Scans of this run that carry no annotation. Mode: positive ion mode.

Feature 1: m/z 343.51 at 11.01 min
dominant (>50%): 161.20; 165.29; 239.36; 282.56; 343.51
major (20-50%): 83.13; 87.13; 95.18; 173.54; 343.67
minor (5-20%): 81.15; 107.19; 109.21; 137.23; 147.26; 193.31; 240.47; 326.63

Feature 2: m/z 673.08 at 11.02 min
dominant (>50%): 483.85
major (20-50%): 484.85
minor (5-20%): 97.20; 125.22; 171.27; 189.30; 227.35; 238.46; 330.60; 331.60
trace (<5%): 83.17; 237.46; 311.57; 312.57

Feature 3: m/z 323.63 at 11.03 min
dominant (>50%): 323.63
major (20-50%): 273.46; 291.48
minor (5-20%): 81.15; 93.16; 95.18; 109.21; 123.20; 137.23; 173.54; 245.43; 263.46; 274.46; 292.49; 323.50; 323.54
trace (<5%): 323.66

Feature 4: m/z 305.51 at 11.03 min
dominant (>50%): 273.46
major (20-50%): 245.43; 305.61
minor (5-20%): 81.15; 91.14; 93.16; 95.18; 119.20; 121.22; 131.22; 133.23; 145.24; 161.26; 165.25; 173.55; 305.51

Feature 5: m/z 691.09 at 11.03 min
dominant (>50%): 493.80
major (20-50%): 243.36; 325.56; 494.81
minor (5-20%): 81.15; 95.18; 123.20; 141.27; 151.23; 155.26; 173.54; 187.28; 223.43; 251.45; 511.83; 528.91; 691.09; 691.15

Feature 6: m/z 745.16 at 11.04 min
dominant (>50%): 227.35; 245.38; 313.58; 483.85
major (20-50%): 125.22; 189.30; 314.59; 484.85
minor (5-20%): 97.20; 171.27; 173.54; 228.36; 246.39; 453.59; 471.62; 539.82; 692.06; 745.26

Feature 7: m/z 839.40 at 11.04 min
dominant (>50%): 313.58; 339.63; 578.09; 579.10
major (20-50%): 314.59; 340.63
minor (5-20%): 95.18; 109.21; 173.54; 239.47; 265.52; 465.71; 539.82; 540.83; 565.87
trace (<5%): 466.72; 566.87

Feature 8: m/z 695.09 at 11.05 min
dominant (>50%): 261.48; 353.62
major (20-50%): 243.45; 262.48; 509.78
minor (5-20%): 81.15; 85.11; 95.18; 109.21; 135.25; 145.19; 149.28; 163.22; 163.31; 173.30; 245.38; 335.59; 354.62

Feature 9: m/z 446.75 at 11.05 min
dominant (>50%): 136.20; 446.76
minor (5-20%): 136.25; 446.81

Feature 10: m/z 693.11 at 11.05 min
dominant (>50%): 495.82
major (20-50%): 227.35; 325.56; 496.83
minor (5-20%): 81.15; 95.18; 125.22; 141.23; 171.27; 184.26; 189.30; 245.38; 251.45; 313.58; 326.56; 530.93; 693.14
trace (<5%): 109.21

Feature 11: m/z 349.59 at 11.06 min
dominant (>50%): 69.14; 95.18; 217.41; 235.44; 271.50; 332.55; 349.59
major (20-50%): 81.15; 83.17; 85.19; 97.20; 109.21; 113.21; 173.55; 250.50; 349.54
minor (5-20%): 65.07; 349.67

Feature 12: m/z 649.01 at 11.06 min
dominant (>50%): 355.64; 649.09
major (20-50%): 173.54; 245.47; 263.50; 356.64; 486.88; 613.93
minor (5-20%): 95.18; 97.20; 109.21; 246.47; 264.50; 281.53; 337.61; 563.85; 581.87; 614.94

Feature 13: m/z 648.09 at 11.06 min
dominant (>50%): 648.09
major (20-50%): 355.64; 485.88
minor (5-20%): 173.54; 245.47; 263.50; 313.58; 486.88; 613.93
trace (<5%): 81.15; 95.18; 97.20; 109.21; 173.55; 212.34; 337.61; 467.80; 581.88

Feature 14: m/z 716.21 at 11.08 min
dominant (>50%): 137.18; 716.21
minor (5-20%): 173.54; 387.62; 405.65; 415.68; 419.68; 447.74
trace (<5%): 138.19; 279.51; 313.58; 388.63; 416.69; 420.69; 433.71; 519.82

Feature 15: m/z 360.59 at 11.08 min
dominant (>50%): 113.17; 360.65
major (20-50%): 123.20; 360.68
minor (5-20%): 81.15; 85.15; 95.14; 95.18; 125.22; 141.23; 151.22; 169.25; 173.54; 187.28; 213.36; 225.37; 329.52

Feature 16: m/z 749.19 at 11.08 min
dominant (>50%): 551.90
major (20-50%): 245.38; 301.46; 325.56; 523.88; 552.91
minor (5-20%): 155.26; 163.27; 173.54; 223.43; 227.35; 251.45; 302.47; 326.56; 533.88
trace (<5%): 121.22; 299.45; 749.24

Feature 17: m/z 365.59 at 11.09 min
dominant (>50%): 365.59
major (20-50%): 365.56
minor (5-20%): 173.54; 196.40; 197.40; 365.68; 365.72
trace (<5%): 73.15; 81.15; 86.18; 95.18; 103.34; 137.23; 173.54; 173.55; 312.27; 347.56; 365.51

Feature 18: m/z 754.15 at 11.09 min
dominant (>50%): 754.15
minor (5-20%): 485.68; 509.78; 510.78; 754.23
trace (<5%): 146.85; 173.54; 220.37; 227.44; 251.57; 256.32; 267.38; 297.03; 311.57; 312.57; 486.69; 592.03; 593.01

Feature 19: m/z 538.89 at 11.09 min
dominant (>50%): 217.41; 235.44
major (20-50%): 95.18; 327.58
minor (5-20%): 81.15; 109.21; 121.22; 123.24; 135.25; 151.30; 161.29; 173.54; 218.41; 236.44; 309.55; 328.58

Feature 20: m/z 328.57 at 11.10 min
dominant (>50%): 109.21; 251.45; 328.62
major (20-50%): 95.18; 125.22; 127.24; 141.23; 283.51; 296.52
minor (5-20%): 71.16; 81.15; 99.18; 121.22; 135.25; 154.28; 265.14; 311.53

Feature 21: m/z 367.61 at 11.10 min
dominant (>50%): 367.61
major (20-50%): 367.70
minor (5-20%): 89.16; 173.55; 327.40
trace (<5%): 71.58; 78.66; 93.16; 109.21; 173.54; 199.02; 214.15; 239.32; 256.11; 331.52; 349.58; 367.57; 367.67

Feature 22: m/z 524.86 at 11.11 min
dominant (>50%): 327.58
major (20-50%): 328.58
minor (5-20%): 95.18; 217.41; 235.44
trace (<5%): 173.54; 207.42; 253.47

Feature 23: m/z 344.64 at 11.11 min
dominant (>50%): 344.64
minor (5-20%): 186.33
trace (<5%): 69.14; 81.15; 89.15; 95.18; 109.21; 127.24; 146.85; 154.28; 155.26; 165.29; 173.55; 203.81; 246.41; 312.53; 327.53; 327.58

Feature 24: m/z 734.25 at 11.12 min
dominant (>50%): 173.54; 572.04; 734.25
major (20-50%): 313.59; 540.97; 573.04
minor (5-20%): 97.20; 241.43; 314.59; 403.61; 454.16; 537.88; 541.97; 554.99; 571.98; 572.08; 572.98; 572.99

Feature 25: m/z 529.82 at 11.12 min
dominant (>50%): 529.82
minor (5-20%): 173.54
trace (<5%): 95.18; 97.16; 98.50; 111.96; 148.43; 150.79; 181.75; 189.31; 261.13; 317.57; 367.61; 385.36; 412.48; 455.65; 495.82; 529.78

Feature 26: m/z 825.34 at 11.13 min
dominant (>50%): 173.54; 313.58; 565.03
major (20-50%): 314.59; 564.02; 566.04
minor (5-20%): 151.26; 225.26; 251.45; 266.17; 302.00; 325.56; 326.56; 327.58; 581.74; 627.73; 640.71; 647.09

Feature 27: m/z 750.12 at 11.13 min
dominant (>50%): 301.46; 523.88; 552.91; 553.92
major (20-50%): 245.38; 283.43; 325.56; 326.56; 327.58; 524.88; 551.90; 750.12
minor (5-20%): 121.22; 173.54; 285.41; 313.58; 535.89; 750.25

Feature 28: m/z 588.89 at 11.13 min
dominant (>50%): 327.58
major (20-50%): 328.58
minor (5-20%): 81.15; 95.18; 109.21; 173.54; 207.42; 217.41; 235.44; 553.82; 554.82
trace (<5%): 123.24

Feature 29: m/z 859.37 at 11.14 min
dominant (>50%): 173.55; 535.95
major (20-50%): 313.58; 534.94; 536.95; 635.10; 698.16; 699.17
minor (5-20%): 173.53; 204.34; 205.34; 221.28; 286.05; 290.50; 296.48; 297.48; 314.59; 358.71

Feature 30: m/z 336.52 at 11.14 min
dominant (>50%): 166.22; 167.23; 168.23
major (20-50%): 165.22; 336.62; 336.64
minor (5-20%): 89.15; 143.77; 146.84; 151.25; 173.54; 201.31; 210.39; 290.57; 295.32; 336.52; 336.55; 336.66

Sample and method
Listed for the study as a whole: Synechococcus, environmental samples
Acquired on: Orbitrap ID-X
Method: Orbitrap ID-X, positive mode, MS2
Extract: PPL solid-phase extraction
Material: algal extract
Title: DOM Interlab-LCMS 2021 - lab13
